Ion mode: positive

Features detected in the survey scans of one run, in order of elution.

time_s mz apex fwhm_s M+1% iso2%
79 259.973 1.4e1 4 - -
80 356.170 3.9e1 3 - -
80 503.218 2.8e1 2 - -
80 143.040 2.3e1 7 - -
80 138.061 1.3e1 11 - -
80 365.109 5.3e1 3 - -
80 261.064 3.8e1 4 - -
80 112.054 2.7e1 3 - -
81 175.117 1.3e1 2 - -
82 123.050 4.7e1 3 - -
82 147.032 1.4e1 4 - -
83 557.122 9.1e0 3 - -
83 141.961 3.7e1 7 - -
83 134.051 2.1e1 10 - -
83 113.971 1.9e1 13 - -
83 408.019 1.5e1 5 - -
84 127.044 2.4e1 11 - -
84 151.075 9.1e0 3 - -
84 203.061 1.1e1 3 - -
85 104.060 2.4e1 6 - -
85 185.974 1.0e1 3 - -
85 269.985 1.4e1 4 - -
86 175.032 2.3e1 9 - -
86 453.989 1.3e1 4 - -
86 426.028 1.5e1 4 - -
86 155.016 9.4e0 7 - -
87 408.012 1.9e1 4 - -
87 158.974 1.3e1 3 - -
87 365.119 2.9e1 9 - -
87 396.040 1.8e1 7 - -
88 396.045 1.5e1 5 - -
88 263.020 3.0e1 3 - -
88 147.081 1.9e1 5 - -
89 189.044 1.9e1 6 - -
89 115.042 1.8e1 7 - -
89 175.125 9.1e0 3 - -
90 449.990 3.6e1 7 - -
90 382.095 2.5e1 5 - -
90 245.004 1.9e1 6 - -
90 465.007 1.1e1 4 - -
90 143.040 4.4e1 6 - -
90 141.024 3.7e1 6 - -
90 147.040 3.3e1 4 - -
91 227.023 3.5e1 7 - -
91 588.080 2.5e1 7 - -
91 243.990 1.4e1 4 - -
91 405.992 2.7e1 6 - -
91 102.094 1.7e1 7 - -
91 116.076 9.1e0 12 - -
92 589.092 3.2e1 6 31 -
92 453.006 2.6e1 4 - -
92 140.013 1.2e1 7 - -
92 182.083 9.1e0 5 - -
92 111.014 4.4e1 9 - -
92 589.078 3.6e1 9 - -
92 407.042 3.2e1 5 - -
92 485.044 1.3e1 4 - -
93 348.078 3.5e1 6 - -
93 201.968 2.9e1 4 - -
93 175.034 2.8e1 4 - -
93 394.990 2.3e1 4 - -
93 175.029 3.0e1 5 - -
93 263.972 2.5e1 3 - -
93 391.990 2.3e1 7 - -
93 147.085 1.4e1 6 - -
94 157.020 5.8e1 13 - -
94 165.064 5.8e1 4 - -
94 230.999 5.2e1 9 - -
94 193.043 9.8e0 5 - -
94 215.022 4.5e1 4 - -
94 102.059 1.1e1 4 - -
94 231.997 9.1e0 3 - -
95 145.066 8.3e0 4 - -
96 113.031 8.9e0 4 - -
97 153.050 1.3e1 3 - -
98 189.046 1.4e1 4 - -
98 115.041 1.2e1 7 - -
98 338.097 1.4e1 6 - -
99 276.000 2.2e1 3 - -
100 113.969 2.0e1 3 - -
100 188.096 1.8e1 4 - -
100 147.079 1.3e1 5 - -
101 153.050 2.1e1 5 - -
101 143.963 8.6e0 5 - -
102 141.964 5.1e1 3 - -
102 201.972 8.1e0 4 - -
104 346.139 1.5e1 2 - -
104 104.113 1.8e1 11 - -
105 166.065 4.9e1 7 - -
105 113.972 2.2e1 5 - -
105 451.074 9.1e0 4 - -
106 139.012 2.2e1 4 - -
106 246.153 1.4e1 4 - -
106 152.073 1.1e1 6 - -
106 185.960 8.3e0 3 - -
107 148.061 1.8e1 6 - -
107 160.116 1.6e1 5 - -
107 124.055 4.9e1 6 - -
107 158.972 2.1e1 8 - -
108 102.056 8.1e0 2 - -
